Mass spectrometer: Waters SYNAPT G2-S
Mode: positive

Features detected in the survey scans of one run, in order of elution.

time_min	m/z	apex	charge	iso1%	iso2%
11.56	147.010	5.8e2	-	-	-
11.56	319.084	4.6e2	-	-	-
11.57	834.230	7.2e2	-	-	-
11.57	246.079	6.1e2	-	-	-
11.57	507.224	4.9e2	-	-	-
11.58	906.258	8.9e2	-	-	-
11.58	180.102	8.8e2	-	-	-
11.58	908.266	5.8e2	1	82	-
11.58	276.092	5.5e2	-	-	-
11.58	181.087	5.1e2	-	-	-
11.58	503.207	4.5e2	-	-	-
11.58	170.977	7.1e2	-	-	-
11.58	489.200	6.9e2	-	-	-
11.58	604.270	5.2e2	-	-	-
11.58	205.053	5.0e2	-	-	-
11.58	410.182	4.9e2	-	-	-
11.59	324.155	7.6e2	-	-	-
11.63	524.224	8.9e2	-	-	-
11.63	557.236	7.3e2	-	-	-
11.63	506.224	6.8e2	-	-	-
11.63	418.169	4.9e2	-	-	-
11.63	616.259	4.7e2	-	-	-
11.64	556.243	9.1e2	-	-	-
11.65	505.227	5.9e2	-	-	-
11.65	503.214	5.1e2	-	-	-
11.65	504.204	4.6e2	-	-	-
11.66	328.121	7.7e2	-	-	-
11.66	536.164	5.8e2	-	-	-
11.66	720.333	4.9e2	-	-	-
11.69	489.189	8.4e2	-	-	-
11.69	575.234	5.1e2	-	-	-
11.69	838.439	4.8e2	-	-	-
11.69	514.236	4.8e2	-	-	-
11.69	745.346	4.8e2	-	-	-
11.69	907.263	4.6e2	-	-	-
11.69	586.244	5.4e2	-	-	-
11.69	599.231	5.4e2	-	-	-
11.69	574.248	5.2e2	-	-	-
11.69	652.326	4.7e2	-	-	-
11.69	573.240	4.7e2	-	-	-
11.70	485.206	9.5e2	-	-	-
11.70	588.201	7.2e2	1	39	-
11.70	631.282	6.7e2	-	-	-
11.70	330.099	6.4e2	-	-	-
11.70	647.306	5.9e2	-	-	-
11.70	528.197	5.7e2	-	-	-
11.70	520.238	5.0e2	-	-	-
11.71	212.235	6.2e2	-	-	-
11.71	155.089	5.7e2	-	-	-
11.71	773.352	5.5e2	-	-	-
11.71	907.252	7.9e2	-	-	-
11.71	523.246	5.7e2	-	-	-
11.71	483.254	5.6e2	-	-	-
11.71	278.102	5.4e2	-	-	-
11.71	762.215	5.1e2	-	-	-
11.71	433.173	4.8e2	-	-	-
11.72	670.269	8.2e2	-	-	-
11.72	295.128	8.1e2	-	-	-
11.72	374.144	7.6e2	-	-	-
11.72	576.267	6.5e2	-	-	-
11.72	233.047	6.3e2	-	-	-
11.72	252.123	6.2e2	-	-	-
11.72	457.161	5.6e2	-	-	-
11.72	686.242	5.3e2	-	-	-
11.72	502.200	5.0e2	-	-	-
11.72	431.162	4.8e2	-	-	-
11.72	374.124	4.7e2	-	-	-
11.72	486.192	8.4e2	-	-	-
11.72	686.201	8.0e2	-	-	-
11.72	631.275	7.3e2	-	-	-
11.72	200.091	7.2e2	-	-	-
11.72	621.289	7.2e2	-	-	-
11.72	303.106	6.7e2	-	-	-
11.72	675.314	6.3e2	-	-	-
11.72	440.203	6.3e2	-	-	-
11.72	507.219	6.0e2	-	-	-
11.72	415.171	5.8e2	-	-	-
11.72	409.190	5.7e2	-	-	-
11.72	296.294	4.8e2	-	-	-
11.73	489.206	8.0e2	-	-	-
11.73	595.259	7.0e2	-	-	-
11.73	463.194	4.7e2	-	-	-
11.74	136.062	6.2e2	-	-	-
11.74	752.235	5.8e2	-	-	-
11.74	507.211	5.7e2	-	-	-
11.75	347.132	6.4e2	-	-	-
11.75	719.324	5.0e2	-	-	-
11.75	505.233	8.3e2	-	-	-
11.75	649.294	6.9e2	-	-	-
11.75	558.264	5.7e2	-	-	-
11.75	427.153	4.9e2	-	-	-
11.75	476.207	4.7e2	-	-	-
11.77	659.247	6.3e2	-	-	-
11.77	277.119	6.2e2	-	-	-
11.77	472.177	5.5e2	-	-	-
11.77	632.275	4.5e2	-	-	-
11.78	542.215	7.2e2	-	-	-
11.78	714.308	6.5e2	1	42	-
11.78	746.351	5.8e2	-	-	-
11.78	581.290	5.6e2	-	-	-
11.78	539.775	5.5e2	-	-	-
11.78	378.163	5.2e2	-	-	-
11.79	452.205	9.4e2	-	-	-
11.79	560.242	9.0e2	1	46	-
11.79	907.257	8.6e2	-	-	-
11.79	604.279	8.5e2	-	-	-
11.79	261.077	7.4e2	-	-	-
11.79	503.214	6.7e2	-	-	-
11.79	560.224	6.5e2	-	-	-
11.79	516.203	5.4e2	-	-	-
11.79	657.287	4.8e2	-	-	-
11.79	631.258	4.7e2	-	-	-
11.79	490.198	4.6e2	-	-	-
11.79	687.302	4.5e2	-	-	-
11.80	449.198	5.1e2	-	-	-
11.81	156.961	8.4e2	-	-	-
11.81	906.249	7.7e2	-	-	-
11.81	378.167	6.7e2	-	-	-
11.81	474.186	7.4e2	-	-	-
11.81	523.240	6.7e2	-	-	-
11.81	439.214	6.1e2	-	-	-
11.82	615.205	6.4e2	-	-	-
11.82	544.169	5.9e2	-	-	-
11.82	556.239	9.2e2	-	-	-
11.82	599.234	6.9e2	-	-	-
11.82	374.140	6.8e2	-	-	-
11.82	251.039	6.0e2	-	-	-
11.82	980.273	4.8e2	-	-	-
11.82	542.919	4.8e2	-	-	-
11.83	480.218	8.5e2	-	-	-
11.83	981.273	4.9e2	-	-	-
11.83	392.155	4.6e2	-	-	-
11.83	445.185	4.5e2	-	-	-
11.85	306.308	8.2e2	-	-	-
11.85	410.182	5.0e2	-	-	-
11.85	129.102	4.5e2	-	-	-
11.88	675.197	5.4e2	-	-	-
11.88	275.107	4.9e2	-	-	-
11.88	564.266	9.2e2	-	-	-
11.88	906.258	8.6e2	-	-	-
11.88	324.155	7.5e2	-	-	-
11.88	324.144	6.2e2	1	32	-
11.88	359.117	5.7e2	-	-	-
11.88	491.215	4.8e2	-	-	-
11.89	617.048	4.9e2	-	-	-
11.89	436.183	4.7e2	-	-	-
11.89	378.160	4.6e2	-	-	-
11.89	520.237	4.5e2	-	-	-
11.90	560.236	7.2e2	-	-	-
11.90	279.132	7.0e2	-	-	-
11.90	762.214	4.6e2	-	-	-
11.91	529.889	8.5e2	-	-	-
11.91	268.262	7.0e2	-	-	-
11.91	687.202	4.5e2	-	-	-
11.91	163.042	7.0e2	-	-	-
11.91	510.255	5.5e2	-	-	-
11.91	316.121	5.0e2	-	-	-
11.92	537.267	9.3e2	1	35	-
11.92	303.109	6.5e2	-	-	-
11.92	551.251	5.7e2	-	-	-
11.92	631.283	5.0e2	-	-	-
11.92	562.248	4.6e2	-	-	-
11.92	242.284	6.3e2	-	-	-
11.92	581.290	5.1e2	-	-	-
11.94	533.227	6.4e2	-	-	-
11.94	303.106	6.2e2	-	-	-
11.94	412.215	5.4e2	-	-	-
11.94	471.187	5.3e2	-	-	-
11.94	473.131	5.0e2	-	-	-
11.95	542.921	7.5e2	-	-	-
11.95	578.255	6.5e2	-	-	-
11.95	174.058	4.9e2	-	-	-
11.95	483.254	4.7e2	-	-	-
11.95	452.209	7.7e2	-	-	-
11.95	349.329	7.3e2	-	-	-
11.95	439.219	6.2e2	-	-	-
11.95	528.199	5.9e2	-	-	-
11.95	290.104	5.8e2	-	-	-
11.95	503.210	5.7e2	-	-	-
11.95	472.175	5.2e2	-	-	-
11.95	599.229	4.8e2	-	-	-
11.95	462.212	4.7e2	-	-	-
11.96	361.141	9.2e2	-	-	-
11.96	615.207	9.1e2	-	-	-
11.96	485.206	7.3e2	-	-	-
11.96	616.261	5.3e2	-	-	-
11.96	589.210	4.9e2	-	-	-
11.96	449.195	4.5e2	-	-	-
11.97	474.189	6.2e2	-	-	-
11.97	295.130	6.0e2	-	-	-
11.97	576.266	4.8e2	-	-	-
11.97	268.298	4.6e2	-	-	-
11.98	610.182	8.7e2	-	-	-
11.98	604.279	8.0e2	-	-	-
11.98	280.098	5.2e2	-	-	-
11.99	772.348	9.4e2	-	-	-
11.99	416.150	5.2e2	-	-	-
11.99	557.243	4.5e2	-	-	-
12.00	586.253	7.2e2	-	-	-
12.00	378.165	6.3e2	-	-	-
12.00	551.255	5.9e2	-	-	-
12.00	272.098	4.7e2	-	-	-
12.00	295.128	6.4e2	-	-	-
12.00	233.047	6.1e2	-	-	-
12.00	507.218	5.0e2	-	-	-
12.00	319.081	4.5e2	-	-	-
12.00	392.154	4.5e2	-	-	-
12.00	670.269	8.5e2	-	-	-
12.00	326.377	7.4e2	-	-	-
12.00	381.168	5.5e2	-	-	-
12.00	347.133	5.4e2	-	-	-
12.00	613.251	4.7e2	-	-	-
12.01	338.162	8.0e2	-	-	-
12.01	297.142	6.9e2	-	-	-
12.01	460.228	4.6e2	-	-	-
12.01	434.197	9.5e2	-	-	-
12.01	306.307	6.8e2	-	-	-
12.01	719.324	6.6e2	-	-	-
12.01	505.237	6.3e2	-	-	-
12.01	502.199	5.8e2	-	-	-
12.01	675.316	5.7e2	-	-	-
12.01	575.298	4.9e2	-	-	-
12.01	418.173	4.8e2	-	-	-
12.02	560.239	8.1e2	-	-	-
12.02	457.157	5.0e2	-	-	-
12.03	252.124	4.9e2	-	-	-
12.05	431.162	7.3e2	-	-	-
12.05	757.282	4.8e2	-	-	-
12.05	730.279	4.6e2	-	-	-
12.06	304.085	8.4e2	-	-	-
12.06	491.215	5.2e2	-	-	-
12.06	454.152	4.9e2	-	-	-
12.06	230.248	4.6e2	-	-	-
12.06	463.199	5.6e2	-	-	-
12.09	170.129	7.7e2	-	-	-
12.09	124.076	6.4e2	-	-	-
12.11	345.089	5.9e2	-	-	-
12.12	631.273	6.7e2	-	-	-
12.12	147.011	4.9e2	-	-	-
12.12	434.192	4.7e2	-	-	-
12.12	560.226	7.5e2	-	-	-
12.12	586.256	5.8e2	-	-	-
12.13	659.245	8.7e2	-	-	-
12.13	906.252	7.3e2	-	-	-
12.13	507.210	6.5e2	-	-	-
12.13	494.236	6.1e2	-	-	-
12.13	715.309	5.7e2	-	-	-
12.13	473.135	4.9e2	-	-	-
12.13	649.293	4.6e2	-	-	-
12.13	410.183	4.6e2	-	-	-
12.13	759.228	7.5e2	-	-	-
12.13	573.236	6.4e2	-	-	-
12.13	183.194	6.1e2	-	-	-
12.13	172.042	4.6e2	-	-	-
12.14	155.070	5.0e2	-	-	-
12.14	518.177	8.0e2	-	-	-
12.14	907.256	6.8e2	-	-	-
12.14	454.160	5.3e2	-	-	-
12.14	483.254	4.7e2	-	-	-
12.14	155.090	4.6e2	-	-	-
12.14	401.143	4.6e2	-	-	-
12.15	557.233	8.5e2	-	-	-
12.15	434.198	8.2e2	-	-	-
12.15	616.263	7.7e2	-	-	-
12.16	303.108	7.2e2	-	-	-
12.16	773.354	6.4e2	-	-	-
12.16	324.157	5.8e2	-	-	-
12.16	412.218	5.4e2	-	-	-
12.16	279.133	5.1e2	-	-	-
12.16	687.200	4.5e2	-	-	-
12.17	604.277	8.1e2	-	-	-
12.17	309.008	5.6e2	-	-	-
12.17	474.186	5.4e2	-	-	-
12.17	180.998	5.4e2	-	-	-
12.17	345.087	4.9e2	-	-	-
12.17	589.208	4.5e2	-	-	-
12.17	588.214	9.4e2	-	-	-
12.17	489.204	8.8e2	-	-	-
12.17	503.208	6.8e2	-	-	-
12.17	338.144	7.1e2	-	-	-
12.17	303.089	6.1e2	-	-	-
12.17	452.201	5.8e2	-	-	-
12.18	544.170	7.4e2	-	-	-
12.18	577.245	6.4e2	-	-	-
12.18	163.075	6.4e2	-	-	-
12.18	537.271	6.4e2	-	-	-
12.18	578.255	6.1e2	-	-	-
12.18	486.186	8.3e2	-	-	-
12.18	906.257	7.0e2	-	-	-
12.18	457.160	5.5e2	-	-	-
12.18	523.236	4.9e2	-	-	-
12.18	403.151	4.6e2	-	-	-
12.19	554.287	4.6e2	-	-	-
12.20	686.197	7.3e2	-	-	-
12.20	502.200	5.7e2	-	-	-
12.20	785.342	4.6e2	-	-	-
12.22	329.103	8.7e2	-	-	-
12.22	670.272	8.5e2	-	-	-
12.22	622.294	6.7e2	-	-	-
12.22	687.296	5.1e2	-	-	-
12.22	560.232	7.3e2	-	-	-
12.22	418.154	6.2e2	-	-	-
12.22	546.212	5.9e2	-	-	-
12.22	531.268	5.4e2	-	-	-
12.22	741.313	5.1e2	-	-	-
12.23	533.245	9.3e2	-	-	-
12.24	761.216	8.7e2	-	-	-
12.24	542.217	7.2e2	-	-	-
12.24	329.117	6.8e2	-	-	-
12.24	751.240	6.2e2	-	-	-
12.24	447.138	5.8e2	-	-	-
12.24	246.080	5.2e2	-	-	-
12.24	504.199	5.2e2	-	-	-
12.24	447.180	4.8e2	-	-	-
12.25	378.166	6.1e2	-	-	-
12.25	181.086	5.2e2	-	-	-
12.25	574.241	4.8e2	-	-	-
12.25	534.237	4.6e2	-	-	-
12.25	565.275	4.5e2	-	-	-
12.26	505.235	6.6e2	-	-	-
12.26	659.242	6.4e2	-	-	-
12.26	542.920	5.2e2	-	-	-
12.26	608.303	4.7e2	-	-	-
12.26	391.171	4.6e2	-	-	-
12.27	533.227	6.3e2	-	-	-
12.27	719.331	5.8e2	-	-	-
12.27	445.182	5.7e2	-	-	-
12.27	433.183	4.6e2	-	-	-
12.28	268.299	5.8e2	-	-	-
12.28	459.184	5.2e2	-	-	-
12.29	686.243	6.3e2	-	-	-
12.29	575.236	6.7e2	-	-	-
12.29	645.287	6.3e2	-	-	-
12.29	418.170	6.0e2	-	-	-
12.29	251.040	5.0e2	-	-	-
12.29	647.301	4.7e2	-	-	-
12.29	503.216	6.9e2	-	-	-
12.29	415.172	6.7e2	-	-	-
12.29	295.128	6.5e2	-	-	-
12.29	595.265	6.4e2	-	-	-
12.29	523.244	6.0e2	-	-	-
12.29	224.093	5.6e2	-	-	-
12.29	761.225	5.4e2	-	-	-
12.29	472.170	5.4e2	-	-	-
12.31	471.184	7.1e2	-	-	-
12.31	403.150	6.5e2	-	-	-
12.31	180.998	5.1e2	-	-	-
12.34	610.183	8.7e2	-	-	-
12.34	472.180	4.9e2	-	-	-
12.34	227.110	4.9e2	-	-	-
12.34	409.202	4.8e2	-	-	-
12.34	575.294	4.8e2	-	-	-
12.34	124.076	4.6e2	-	-	-
12.35	578.254	7.3e2	-	-	-
12.35	271.129	5.1e2	-	-	-
12.35	574.246	4.9e2	-	-	-
12.36	529.889	9.2e2	-	-	-
12.36	542.922	7.5e2	-	-	-
12.36	510.253	6.2e2	-	-	-
12.36	564.265	5.7e2	-	-	-
12.36	595.259	5.1e2	-	-	-
12.36	388.148	4.9e2	-	-	-
12.36	487.194	4.7e2	-	-	-
12.37	675.310	6.6e2	-	-	-
12.37	634.452	5.2e2	-	-	-
12.37	436.181	4.9e2	-	-	-
12.39	400.149	6.7e2	-	-	-
12.39	463.196	6.5e2	-	-	-
12.39	613.256	5.3e2	-	-	-
12.39	602.296	5.2e2	-	-	-
12.40	418.169	6.4e2	-	-	-
12.40	275.105	6.3e2	-	-	-
12.40	457.154	4.7e2	-	-	-
12.40	682.353	4.5e2	-	-	-
12.41	772.354	9.0e2	-	-	-
12.41	631.280	7.8e2	-	-	-
12.41	361.142	7.5e2	-	-	-
12.41	608.304	6.8e2	-	-	-
12.41	468.178	5.4e2	-	-	-
12.41	276.089	5.2e2	-	-	-
12.41	491.217	4.6e2	-	-	-
12.41	319.082	4.5e2	-	-	-
12.42	320.115	8.0e2	-	-	-
12.42	294.143	5.0e2	-	-	-
12.42	621.282	4.7e2	-	-	-
12.43	647.308	7.2e2	-	-	-
12.43	472.171	6.9e2	-	-	-
12.43	702.307	6.5e2	-	-	-
12.43	558.265	5.6e2	-	-	-
12.43	558.228	5.4e2	-	-	-
12.43	135.080	5.3e2	-	-	-
12.43	612.181	4.9e2	-	-	-
12.43	352.215	4.8e2	-	-	-
12.43	648.287	9.0e2	1	55	-
12.43	588.212	8.1e2	-	-	-
12.43	279.132	5.9e2	-	-	-
12.44	675.318	8.2e2	-	-	-
12.44	275.094	8.1e2	-	-	-
12.44	241.271	7.0e2	-	-	-
12.44	363.161	6.4e2	-	-	-
